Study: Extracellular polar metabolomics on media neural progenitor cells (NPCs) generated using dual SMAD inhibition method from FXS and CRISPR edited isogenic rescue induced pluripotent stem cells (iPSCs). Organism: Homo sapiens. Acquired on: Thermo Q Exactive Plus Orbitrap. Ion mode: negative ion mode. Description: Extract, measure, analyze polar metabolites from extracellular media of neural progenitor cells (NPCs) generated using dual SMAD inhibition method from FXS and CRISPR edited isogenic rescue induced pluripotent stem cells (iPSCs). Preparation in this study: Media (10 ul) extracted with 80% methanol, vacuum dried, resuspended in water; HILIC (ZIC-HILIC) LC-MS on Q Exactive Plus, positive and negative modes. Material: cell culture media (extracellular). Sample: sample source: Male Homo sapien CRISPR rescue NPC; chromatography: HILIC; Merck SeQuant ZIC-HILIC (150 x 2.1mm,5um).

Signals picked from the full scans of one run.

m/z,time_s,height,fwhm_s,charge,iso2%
240.085,269,1.2e5,16,-,-
130.929,269,7.5e4,23,-,-
96.968,269,6.9e4,17,-,-
179.034,269,6.4e4,20,-,-
206.046,269,6.4e4,6,-,-
471.047,269,6.0e4,23,-,-
106.980,270,5.3e5,56,-,-
236.093,270,1.2e5,16,-,-
212.057,270,1.0e5,19,-,-
141.066,270,9.3e4,40,-,-
220.083,270,7.7e4,9,-,-
189.041,270,7.4e4,13,-,-
154.983,270,7.1e4,9,-,-
122.054,270,6.9e4,12,-,-
219.100,270,6.1e4,14,-,-
281.116,270,5.7e4,49,-,-
94.040,271,1.4e5,9,-,-
178.072,271,1.1e5,13,-,-
146.045,271,9.1e4,7,-,-
160.070,271,8.6e4,6,-,-
197.082,271,8.4e4,13,-,-
219.088,271,8.1e4,39,-,-
215.093,271,8.0e4,14,-,-
207.088,271,7.6e4,6,-,-
139.014,271,7.5e4,7,-,-
119.043,271,6.8e4,16,-,-
167.045,271,6.8e4,9,-,-
180.041,271,6.5e4,6,-,-
243.081,273,2.5e5,18,-,-
94.976,273,9.3e4,33,-,-
134.972,273,9.0e4,80,-,-
144.102,274,9.6e4,17,-,-
146.046,274,6.1e4,7,-,-
156.066,274,6.0e4,6,-,-
218.068,276,9.2e4,9,-,-
108.032,276,8.2e4,29,-,-
251.079,276,6.0e4,16,-,-
149.071,276,5.3e4,9,-,-
174.961,277,9.8e4,67,-,-
139.039,277,7.1e4,22,-,-
